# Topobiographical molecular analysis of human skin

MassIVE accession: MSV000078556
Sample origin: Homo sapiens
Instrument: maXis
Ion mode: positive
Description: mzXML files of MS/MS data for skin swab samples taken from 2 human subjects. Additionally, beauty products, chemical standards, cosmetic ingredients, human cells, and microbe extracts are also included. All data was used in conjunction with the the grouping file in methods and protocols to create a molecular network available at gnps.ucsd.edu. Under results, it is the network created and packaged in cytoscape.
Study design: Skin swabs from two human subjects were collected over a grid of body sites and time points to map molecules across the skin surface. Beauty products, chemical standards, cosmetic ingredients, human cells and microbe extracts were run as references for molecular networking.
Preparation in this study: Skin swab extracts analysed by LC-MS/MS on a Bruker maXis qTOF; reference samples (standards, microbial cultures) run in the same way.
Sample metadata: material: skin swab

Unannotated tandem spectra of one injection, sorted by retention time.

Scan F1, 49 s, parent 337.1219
119.061 : 54
122.095 : 57
149.100 : 100
158.962 : 51
185.019 : 65
200.856 : 54
228.113 : 57
235.103 : 54
240.986 : 57
294.973 : 51
301.058 : 62
308.887 : 51
316.000 : 51
335.271 : 57

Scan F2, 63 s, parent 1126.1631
144.079 : 4
146.060 : 15
159.087 : 9
188.070 : 39
189.073 : 10
205.098 : 100
206.099 : 20
341.933 : 5
526.559 : 4
532.520 : 4
670.016 : 6
699.045 : 5
790.001 : 5
885.975 : 4
922.011 : 35
923.042 : 6
924.002 : 6
925.947 : 5

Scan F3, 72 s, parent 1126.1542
94.071 : 9
132.076 : 7
146.059 : 16
160.076 : 11
170.058 : 8
188.070 : 100
189.072 : 18
205.098 : 66
205.133 : 8
206.102 : 14
249.061 : 10
255.157 : 8
439.964 : 7
597.162 : 7
789.999 : 8
915.613 : 7
922.013 : 35
923.013 : 14

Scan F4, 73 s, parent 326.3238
103.073 : 8
104.079 : 5
107.089 : 6
109.100 : 13
111.119 : 9
117.091 : 5
123.119 : 13
137.132 : 5
179.181 : 9
199.169 : 5
215.196 : 7
226.166 : 6
263.909 : 5
267.269 : 11
285.228 : 6
285.279 : 100
286.284 : 17
303.289 : 16

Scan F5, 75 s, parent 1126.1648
117.058 : 7
146.059 : 12
159.090 : 10
188.070 : 69
189.072 : 17
205.097 : 100
206.104 : 11
207.096 : 5
409.191 : 5
470.200 : 5
922.012 : 28
923.014 : 11
944.023 : 4
977.916 : 6

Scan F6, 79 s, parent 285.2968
98.074 : 43
111.077 : 66
117.089 : 66
121.104 : 64
123.116 : 48
135.113 : 61
139.116 : 39
149.138 : 41
159.137 : 89
163.147 : 64
167.139 : 87
173.118 : 41
173.155 : 66
212.209 : 43
215.198 : 100
218.062 : 41
247.244 : 61
265.255 : 39

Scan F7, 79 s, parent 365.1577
118.063 : 58
119.072 : 50
136.072 : 58
147.012 : 50
176.076 : 48
188.068 : 100
202.050 : 48
205.096 : 75
220.119 : 48
243.100 : 33
267.270 : 48
277.090 : 55
305.104 : 48
305.246 : 52
321.163 : 60
323.226 : 58

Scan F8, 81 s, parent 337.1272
110.067 : 79
118.069 : 79
226.121 : 79
267.082 : 100
292.054 : 79
294.106 : 88
335.256 : 79

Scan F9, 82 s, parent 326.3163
97.110 : 5
101.948 : 5
103.074 : 6
123.118 : 10
125.096 : 6
126.102 : 5
133.099 : 5
169.188 : 5
173.152 : 7
177.159 : 5
187.171 : 6
227.090 : 7
241.063 : 6
247.182 : 6
267.267 : 8
285.279 : 100
286.282 : 23
303.284 : 18

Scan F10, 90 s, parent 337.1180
133.031 : 96
166.088 : 100
254.047 : 92
267.147 : 79
300.117 : 79
319.050 : 83
335.169 : 58

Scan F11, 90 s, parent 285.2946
103.074 : 39
117.090 : 39
125.130 : 39
131.104 : 65
135.115 : 67
140.114 : 39
145.123 : 47
149.128 : 37
163.155 : 39
185.154 : 41
193.091 : 41
215.199 : 47
220.104 : 45
235.099 : 45
243.232 : 45
268.262 : 100
269.116 : 41
275.088 : 39

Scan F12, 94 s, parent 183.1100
97.967 : 49
107.049 : 59
110.070 : 51
113.966 : 68
129.041 : 51
135.089 : 68
138.048 : 57
141.961 : 97
143.040 : 73
147.058 : 86
150.068 : 62
163.077 : 76
165.055 : 68
180.018 : 57
181.079 : 100
181.105 : 59

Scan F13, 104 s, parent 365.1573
109.100 : 21
167.099 : 25
172.073 : 22
210.101 : 21
237.149 : 24
250.082 : 26
253.059 : 21
299.164 : 26
309.149 : 25
328.830 : 35
334.987 : 22
343.177 : 24
363.159 : 100

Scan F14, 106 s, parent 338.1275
93.044 : 58
103.054 : 91
108.959 : 61
109.102 : 61
129.057 : 76
141.095 : 61
150.065 : 61
172.036 : 79
179.061 : 61
181.082 : 100
203.108 : 67
235.969 : 58
313.200 : 61
321.107 : 64
323.169 : 91
323.691 : 67
330.653 : 64

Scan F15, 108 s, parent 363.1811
128.949 : 89
163.076 : 82
164.088 : 68
177.065 : 54
199.065 : 100
203.037 : 82
203.071 : 79
232.919 : 93
280.073 : 75
316.170 : 89
320.195 : 71

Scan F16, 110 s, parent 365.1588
118.067 : 36
125.132 : 47
135.065 : 38
188.071 : 36
212.096 : 41
283.176 : 47
307.031 : 45
321.192 : 41
331.289 : 40
345.700 : 45
363.107 : 41
363.161 : 100

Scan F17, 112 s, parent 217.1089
103.052 : 6
111.079 : 6
114.973 : 6
117.058 : 6
130.064 : 8
138.105 : 8
144.080 : 100
144.899 : 7
145.083 : 18
149.056 : 6
163.071 : 6
169.078 : 7
172.096 : 6
183.101 : 6
189.071 : 7
193.044 : 6
197.011 : 9
201.124 : 6

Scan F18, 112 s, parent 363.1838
105.033 : 88
106.037 : 88
155.067 : 92
163.079 : 88
164.084 : 71
175.072 : 83
188.079 : 100
199.056 : 58
207.020 : 79
213.056 : 79
277.189 : 88
293.094 : 96
317.029 : 83
350.065 : 79

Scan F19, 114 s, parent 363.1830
110.074 : 61
130.089 : 64
143.088 : 76
163.075 : 79
164.073 : 67
165.081 : 64
169.071 : 70
184.106 : 61
204.070 : 64
208.998 : 67
228.041 : 64
232.073 : 73
243.092 : 73
250.091 : 100
260.065 : 73
273.955 : 70
314.313 : 79
361.328 : 82

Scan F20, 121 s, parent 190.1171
95.053 : 8
115.074 : 8
118.086 : 10
131.075 : 8
142.131 : 6
144.102 : 100
145.106 : 15
151.044 : 6
151.080 : 6
154.964 : 8
155.070 : 11
157.097 : 8
161.064 : 8
164.960 : 7
165.983 : 6
167.980 : 7
170.060 : 7
188.161 : 6

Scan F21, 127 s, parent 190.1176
109.093 : 5
112.045 : 6
116.966 : 5
118.067 : 6
118.086 : 11
119.091 : 5
121.972 : 6
122.973 : 6
123.084 : 5
131.093 : 6
140.048 : 5
140.979 : 5
144.102 : 100
144.999 : 6
145.103 : 30
167.977 : 10
168.090 : 5
170.057 : 5

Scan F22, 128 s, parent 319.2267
131.114 : 4
142.065 : 4
150.968 : 4
163.038 : 4
171.098 : 100
171.148 : 4
172.102 : 15
173.104 : 3
173.132 : 4
187.066 : 4
201.122 : 3
205.099 : 4
230.140 : 5
255.087 : 4
275.151 : 4
283.190 : 4

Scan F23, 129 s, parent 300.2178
116.071 : 7
133.085 : 43
134.090 : 6
137.060 : 20
149.119 : 4
150.118 : 7
159.142 : 4
177.113 : 23
195.124 : 6
213.985 : 4
239.152 : 11
257.005 : 4
257.245 : 11
258.252 : 6
264.175 : 5
275.257 : 4
283.176 : 100
284.178 : 17

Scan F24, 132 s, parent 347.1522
109.029 : 10
110.036 : 8
112.079 : 5
119.046 : 5
121.041 : 7
121.063 : 5
125.060 : 8
126.064 : 9
139.038 : 7
153.053 : 10
154.063 : 11
170.057 : 5
171.034 : 5
185.081 : 100
186.084 : 18
299.129 : 8
302.114 : 6
329.872 : 6

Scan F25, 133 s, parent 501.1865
113.066 : 75
137.055 : 89
138.039 : 68
167.066 : 79
172.060 : 82
173.042 : 71
185.111 : 100
188.983 : 79
203.139 : 89
218.988 : 68
238.188 : 82
301.085 : 79
349.009 : 71
355.060 : 89
355.247 : 100
461.989 : 96
488.213 : 71
499.159 : 79

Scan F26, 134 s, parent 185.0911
95.013 : 9
99.039 : 12
111.043 : 11
121.028 : 8
123.039 : 11
123.081 : 10
125.060 : 38
127.043 : 11
137.097 : 8
139.037 : 9
141.956 : 10
153.054 : 100
153.086 : 8
154.061 : 31
155.067 : 12
159.972 : 10
163.942 : 15
170.054 : 11

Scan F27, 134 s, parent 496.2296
95.014 : 8
110.035 : 9
125.058 : 16
153.055 : 24
154.060 : 19
163.078 : 9
170.054 : 13
185.080 : 100
186.081 : 31
263.092 : 12
276.127 : 9
281.099 : 10
299.112 : 11
311.036 : 8
317.124 : 13
336.141 : 8
347.134 : 26
352.169 : 9

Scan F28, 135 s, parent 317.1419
102.095 : 5
103.092 : 5
105.032 : 20
107.053 : 5
108.091 : 6
123.112 : 6
125.059 : 6
149.058 : 13
150.062 : 6
171.099 : 100
191.109 : 6
201.123 : 13
226.025 : 6
226.078 : 6
245.064 : 6
263.090 : 10
273.152 : 6
280.143 : 6

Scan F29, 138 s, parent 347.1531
110.035 : 16
111.043 : 10
114.090 : 6
125.060 : 21
139.037 : 19
153.056 : 37
154.063 : 29
155.063 : 8
180.146 : 6
185.081 : 100
187.108 : 19
211.077 : 10
213.111 : 7
215.104 : 19
216.110 : 6
275.109 : 7
311.120 : 7
336.685 : 6

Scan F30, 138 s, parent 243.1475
103.096 : 5
114.090 : 7
123.084 : 6
128.106 : 5
129.068 : 21
132.104 : 44
139.055 : 6
156.072 : 5
159.077 : 6
170.137 : 6
193.140 : 6
197.128 : 100
198.131 : 13
200.113 : 5
202.927 : 6
225.119 : 8
231.093 : 6
241.108 : 8

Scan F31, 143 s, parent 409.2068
113.075 : 79
118.061 : 68
167.071 : 82
173.078 : 71
185.883 : 71
186.124 : 75
207.080 : 82
239.125 : 71
251.121 : 100
258.129 : 86
262.175 : 93
277.136 : 75
330.067 : 82
357.228 : 75
361.073 : 75
365.980 : 75
392.163 : 71
407.227 : 75

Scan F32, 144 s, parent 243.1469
113.068 : 12
121.063 : 10
123.079 : 6
129.065 : 9
132.101 : 100
133.104 : 12
141.065 : 7
147.121 : 7
153.101 : 6
163.112 : 7
189.136 : 6
197.128 : 88
198.131 : 15
201.200 : 6
211.135 : 12
225.120 : 13
241.097 : 6
241.141 : 33

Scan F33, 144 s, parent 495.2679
121.039 : 49
125.006 : 66
207.956 : 49
220.175 : 43
233.076 : 45
236.987 : 43
243.108 : 47
251.123 : 49
267.126 : 43
282.130 : 49
301.786 : 55
303.214 : 45
411.652 : 53
424.883 : 57
452.255 : 45
463.152 : 53
492.237 : 55
493.225 : 100

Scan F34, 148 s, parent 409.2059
99.045 : 32
109.027 : 23
133.086 : 46
147.073 : 23
151.095 : 23
177.027 : 22
191.068 : 23
223.089 : 24
251.045 : 22
251.078 : 24
253.138 : 25
264.039 : 23
268.073 : 25
279.113 : 28
347.188 : 22
384.991 : 25
401.191 : 22
407.189 : 100

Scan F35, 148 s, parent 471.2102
115.054 : 45
133.088 : 43
140.046 : 59
172.114 : 38
177.106 : 38
181.046 : 74
203.057 : 41
220.910 : 36
221.025 : 40
323.129 : 38
355.228 : 69
373.189 : 45
400.073 : 38
423.662 : 38
440.168 : 47
441.174 : 43
455.248 : 100
469.257 : 48

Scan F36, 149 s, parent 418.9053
106.049 : 54
107.058 : 30
110.071 : 71
129.100 : 29
181.057 : 22
187.107 : 38
199.106 : 31
203.063 : 26
209.089 : 29
221.075 : 40
231.050 : 20
253.091 : 57
263.074 : 26
334.183 : 28
383.873 : 35
403.131 : 21
412.879 : 100
413.211 : 71

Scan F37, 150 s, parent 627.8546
110.072 : 25
129.100 : 29
161.054 : 25
201.126 : 28
253.095 : 56
307.118 : 25
352.156 : 26
365.192 : 25
369.194 : 40
390.226 : 39
439.753 : 33
447.245 : 40
448.251 : 32
458.221 : 31
461.246 : 29
461.725 : 28
480.217 : 100
551.302 : 24

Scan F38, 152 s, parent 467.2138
106.050 : 45
181.049 : 40
211.099 : 40
212.117 : 40
265.148 : 62
281.059 : 47
281.137 : 100
283.149 : 66
291.096 : 41
293.006 : 47
294.854 : 41
307.149 : 45
337.115 : 57
345.190 : 41
370.218 : 41
382.265 : 43
463.721 : 49
465.204 : 41

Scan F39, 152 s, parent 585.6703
106.052 : 60
159.116 : 78
193.099 : 58
211.905 : 54
217.085 : 74
369.228 : 54
371.206 : 88
414.262 : 56
474.794 : 54
475.767 : 56
480.222 : 58
505.292 : 58
517.786 : 54
550.304 : 54
550.643 : 64
560.229 : 60
583.296 : 100
584.087 : 68

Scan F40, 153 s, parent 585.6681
120.081 : 77
129.100 : 100
134.858 : 67
181.094 : 64
189.086 : 97
201.098 : 80
246.049 : 64
333.684 : 69
351.230 : 64
352.153 : 82
461.780 : 74
488.139 : 64
511.558 : 67
518.742 : 64
527.586 : 74
553.806 : 69
579.284 : 69
583.290 : 74

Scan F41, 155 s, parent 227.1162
95.059 : 40
99.043 : 44
125.055 : 40
126.041 : 46
133.107 : 50
139.060 : 46
161.071 : 42
163.033 : 72
168.067 : 42
184.101 : 46
186.951 : 100
189.043 : 76
189.128 : 42
191.143 : 48
207.053 : 66
209.156 : 42
209.922 : 48
225.108 : 82

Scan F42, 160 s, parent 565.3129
156.084 : 36
167.077 : 31
227.011 : 30
301.103 : 58
309.082 : 29
316.124 : 30
342.205 : 30
357.210 : 38
365.136 : 32
366.135 : 29
389.148 : 35
469.838 : 35
520.940 : 30
528.801 : 33
561.049 : 35
563.170 : 100
563.221 : 31
563.272 : 39

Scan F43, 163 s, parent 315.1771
105.032 : 19
115.054 : 13
116.059 : 9
120.081 : 9
128.065 : 10
131.048 : 9
132.055 : 9
149.059 : 21
194.074 : 8
199.076 : 9
211.076 : 29
225.092 : 13
237.092 : 9
241.084 : 15
279.138 : 100
280.142 : 20
281.142 : 8
297.146 : 29

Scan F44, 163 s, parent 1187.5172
249.112 : 31
250.118 : 21
263.065 : 10
267.124 : 14
268.134 : 12
356.166 : 9
421.188 : 11
493.123 : 9
587.330 : 8
600.262 : 16
605.219 : 100
606.228 : 28
607.099 : 12
607.221 : 10
617.292 : 9
621.200 : 14
631.243 : 9
738.468 : 10

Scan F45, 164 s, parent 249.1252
115.055 : 70
128.058 : 50
131.054 : 27
141.072 : 37
142.077 : 36
159.082 : 50
161.058 : 42
170.073 : 27
171.040 : 33
173.057 : 34
187.075 : 100
188.083 : 29
189.093 : 42
204.082 : 35
208.054 : 29
219.098 : 39
221.119 : 28
231.101 : 33

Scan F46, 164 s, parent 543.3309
133.084 : 95
155.069 : 100
167.071 : 58
177.112 : 59
181.050 : 66
217.107 : 35
221.136 : 62
222.140 : 29
239.152 : 27
243.124 : 40
261.132 : 80
305.161 : 91
306.163 : 44
327.202 : 27
343.102 : 33
367.204 : 35
394.216 : 27
411.222 : 31

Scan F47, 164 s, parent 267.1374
115.056 : 7
116.061 : 7
123.042 : 9
129.067 : 13
132.058 : 7
141.067 : 7
142.072 : 7
143.119 : 8
155.048 : 7
157.068 : 7
161.058 : 15
191.102 : 7
219.101 : 11
232.109 : 8
234.085 : 10
247.105 : 14
249.112 : 100
250.112 : 21

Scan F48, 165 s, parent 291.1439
99.043 : 28
123.115 : 31
133.085 : 41
145.016 : 36
175.068 : 29
186.083 : 67
189.040 : 62
203.074 : 38
225.089 : 51
230.111 : 29
233.071 : 36
238.910 : 36
247.770 : 53
249.036 : 28
250.022 : 28
271.889 : 28
277.095 : 46
283.145 : 100

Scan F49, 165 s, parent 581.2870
94.065 : 35
133.079 : 34
150.000 : 39
167.072 : 44
182.051 : 34
244.088 : 34
247.063 : 34
259.091 : 34
339.188 : 35
365.135 : 100
397.017 : 35
407.905 : 37
417.155 : 37
420.905 : 35
461.874 : 35
488.749 : 37
552.525 : 37
579.264 : 39

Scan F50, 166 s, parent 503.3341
131.072 : 6
133.085 : 100
134.087 : 7
153.034 : 6
177.112 : 53
221.140 : 26
265.163 : 11
283.177 : 10
309.190 : 16
327.201 : 11
353.224 : 8
367.667 : 6
371.221 : 7
415.252 : 12
455.928 : 6
459.274 : 21
460.295 : 6
484.232 : 7

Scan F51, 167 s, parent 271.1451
115.071 : 20
142.034 : 20
161.064 : 51
161.099 : 23
163.928 : 21
174.068 : 20
183.088 : 40
189.041 : 33
192.086 : 22
207.054 : 32
211.208 : 20
227.102 : 20
233.070 : 100
233.151 : 21
249.124 : 35
251.079 : 67
263.151 : 31
269.139 : 25

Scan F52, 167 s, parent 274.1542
107.086 : 35
121.045 : 36
125.100 : 35
126.070 : 30
140.058 : 38
142.035 : 67
142.988 : 30
145.085 : 36
176.101 : 70
180.116 : 39
197.120 : 39
210.184 : 56
234.043 : 33
241.143 : 100
257.253 : 38
258.249 : 33
271.139 : 32
272.134 : 67

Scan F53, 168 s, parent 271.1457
95.115 : 88
126.041 : 100
131.075 : 92
142.093 : 83
158.956 : 79
161.060 : 79
174.071 : 100
181.042 : 92
187.072 : 79
193.091 : 79
195.052 : 100
205.193 : 83
211.096 : 83
217.123 : 96
251.090 : 83
253.169 : 88
264.136 : 100
269.144 : 100

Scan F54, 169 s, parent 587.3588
99.044 : 33
133.085 : 100
155.070 : 44
177.112 : 77
199.095 : 41
217.109 : 31
221.138 : 28
239.146 : 32
243.123 : 87
261.133 : 97
262.133 : 29
265.162 : 29
287.146 : 30
305.159 : 79
327.200 : 27
349.185 : 45
393.211 : 35
437.235 : 37

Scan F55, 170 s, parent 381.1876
93.043 : 20
95.032 : 11
107.062 : 14
121.040 : 35
129.104 : 11
139.050 : 12
166.004 : 12
183.109 : 11
239.104 : 11
250.095 : 11
251.152 : 14
253.024 : 14
255.071 : 12
323.680 : 11
324.120 : 11
347.143 : 13
363.157 : 100
364.158 : 33

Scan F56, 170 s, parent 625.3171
93.048 : 53
102.971 : 56
114.104 : 53
115.054 : 58
149.022 : 56
167.081 : 65
186.094 : 56
197.084 : 100
265.103 : 58
279.149 : 51
305.100 : 56
311.148 : 58
318.663 : 60
326.124 : 56
365.134 : 91
477.279 : 56
571.327 : 51
623.309 : 65

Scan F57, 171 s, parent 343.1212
97.028 : 6
105.033 : 5
125.025 : 3
137.019 : 2
140.048 : 5
145.048 : 5
153.052 : 2
155.070 : 7
163.074 : 12
181.050 : 100
182.052 : 10
199.059 : 13
283.083 : 3
291.157 : 2
309.142 : 2
325.090 : 15
326.096 : 2

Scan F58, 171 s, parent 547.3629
131.070 : 6
133.085 : 100
134.089 : 10
175.096 : 7
177.113 : 78
178.116 : 9
221.138 : 31
222.143 : 8
265.165 : 20
266.167 : 9
283.177 : 7
309.191 : 24
327.205 : 7
353.217 : 13
415.255 : 7
441.272 : 6
459.281 : 10
503.306 : 11

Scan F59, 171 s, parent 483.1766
140.047 : 10
149.061 : 8
151.041 : 11
153.051 : 16
155.147 : 8
159.082 : 8
181.050 : 100
182.054 : 18
199.058 : 15
213.094 : 8
231.066 : 25
232.082 : 8
241.069 : 10
325.092 : 15
343.100 : 23
356.124 : 8
380.150 : 9
481.268 : 9

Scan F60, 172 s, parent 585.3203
103.058 : 55
117.086 : 52
129.103 : 52
133.085 : 50
139.043 : 52
175.096 : 55
177.112 : 71
239.150 : 81
243.121 : 67
267.095 : 57
293.145 : 100
305.155 : 52
308.109 : 55
331.170 : 83
351.234 : 55
447.204 : 52
487.243 : 50
499.272 : 50

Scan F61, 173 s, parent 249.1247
100.074 : 42
114.045 : 47
115.055 : 40
123.115 : 53
134.090 : 42
153.054 : 49
154.042 : 43
159.081 : 100
184.098 : 51
185.057 : 42
187.107 : 45
189.049 : 55
189.132 : 94
203.082 : 74
217.085 : 57
221.117 : 51
223.943 : 51
233.081 : 66

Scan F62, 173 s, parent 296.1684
117.940 : 24
144.081 : 30
176.068 : 22
181.126 : 22
189.081 : 26
190.936 : 30
205.122 : 26
215.145 : 23
239.237 : 92
240.242 : 23
250.145 : 22
253.113 : 22
257.246 : 100
264.085 : 34
275.257 : 51
280.153 : 22
284.063 : 22
294.143 : 27

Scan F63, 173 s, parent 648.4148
99.046 : 9
111.043 : 7
155.069 : 8
175.099 : 5
177.110 : 6
210.100 : 5
261.130 : 16
305.160 : 6
337.100 : 15
365.144 : 8
375.202 : 7
393.220 : 7
437.244 : 11
455.246 : 6
608.908 : 6
631.352 : 100
632.360 : 27
633.360 : 13

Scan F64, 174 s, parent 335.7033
133.085 : 13
177.112 : 5
208.099 : 7
219.123 : 5
230.113 : 8
233.070 : 6
251.077 : 7
252.124 : 7
277.095 : 5
296.152 : 7
303.137 : 5
305.159 : 6
316.180 : 26
316.678 : 17
324.693 : 6
327.171 : 100
327.673 : 32
328.175 : 7

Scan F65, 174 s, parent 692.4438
99.045 : 15
120.082 : 18
123.051 : 18
141.102 : 15
173.081 : 21
204.018 : 15
207.100 : 25
287.153 : 21
293.138 : 16
303.083 : 18
490.275 : 16
631.357 : 16
632.369 : 16
657.232 : 18
675.381 : 100
675.507 : 17
676.385 : 33
677.388 : 31

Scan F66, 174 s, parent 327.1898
111.043 : 28
133.084 : 41
186.086 : 15
199.097 : 15
208.101 : 42
219.125 : 27
220.122 : 32
230.113 : 63
241.135 : 21
252.125 : 38
263.148 : 21
267.268 : 24
274.140 : 38
285.277 : 32
286.281 : 20
316.179 : 100
316.681 : 75
317.184 : 19

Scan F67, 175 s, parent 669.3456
137.062 : 82
163.068 : 75
199.104 : 79
246.042 : 79
265.087 : 79
335.166 : 79
343.103 : 100
349.202 : 86
397.203 : 75
422.174 : 82
433.097 : 89
458.193 : 86
469.187 : 86
532.928 : 89
586.583 : 79
610.086 : 79
635.798 : 79
652.358 : 79

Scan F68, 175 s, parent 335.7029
133.085 : 21
177.110 : 8
181.035 : 6
208.099 : 17
219.125 : 9
230.115 : 17
233.071 : 12
252.128 : 18
274.137 : 10
277.093 : 10
305.160 : 7
316.181 : 28
316.684 : 29
317.185 : 7
324.696 : 8
327.171 : 100
327.674 : 30
328.176 : 16

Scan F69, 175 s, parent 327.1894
107.070 : 19
129.053 : 13
133.083 : 11
163.132 : 100
164.137 : 16
165.142 : 10
197.112 : 11
199.095 : 9
208.099 : 17
219.126 : 9
230.110 : 11
239.149 : 9
252.128 : 18
267.268 : 12
285.280 : 13
303.292 : 9
316.180 : 32
316.683 : 18

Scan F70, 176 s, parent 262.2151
126.044 : 6
128.040 : 5
133.044 : 6
149.049 : 10
151.114 : 5
154.075 : 6
160.064 : 6
169.100 : 5
182.107 : 100
183.109 : 7
184.103 : 6
191.144 : 7
194.073 : 5
209.152 : 13
226.112 : 5
227.163 : 13
235.065 : 6
247.142 : 5

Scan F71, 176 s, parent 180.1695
100.990 : 7
101.095 : 9
107.070 : 74
108.073 : 15
118.939 : 6
119.054 : 9
126.043 : 7
128.059 : 8
141.067 : 12
145.016 : 12
145.125 : 7
154.075 : 59
160.094 : 8
163.027 : 10
163.133 : 100
164.135 : 19
169.097 : 9
175.065 : 13

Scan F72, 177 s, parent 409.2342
111.010 : 6
113.027 : 13
129.022 : 10
131.040 : 12
149.047 : 7
169.136 : 7
173.071 : 6
174.055 : 7
175.065 : 11
193.080 : 9
201.086 : 6
219.087 : 8
247.085 : 100
248.086 : 12
251.077 : 7
263.981 : 7
265.096 : 14
266.100 : 7

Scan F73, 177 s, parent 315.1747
100.999 : 16
109.102 : 33
127.041 : 17
144.079 : 17
145.015 : 18
149.058 : 100
150.066 : 28
161.071 : 23
162.995 : 21
185.075 : 18
187.101 : 20
193.088 : 18
218.095 : 19
233.072 : 26
251.085 : 16
254.141 : 20
307.171 : 39
307.678 : 18

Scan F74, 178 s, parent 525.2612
122.034 : 10
131.049 : 19
133.063 : 13
137.059 : 56
151.078 : 12
157.087 : 8
163.078 : 11
175.073 : 13
181.050 : 32
203.101 : 12
295.132 : 17
318.148 : 10
327.159 : 100
328.160 : 24
343.100 : 13
345.169 : 19
365.135 : 17
494.479 : 9
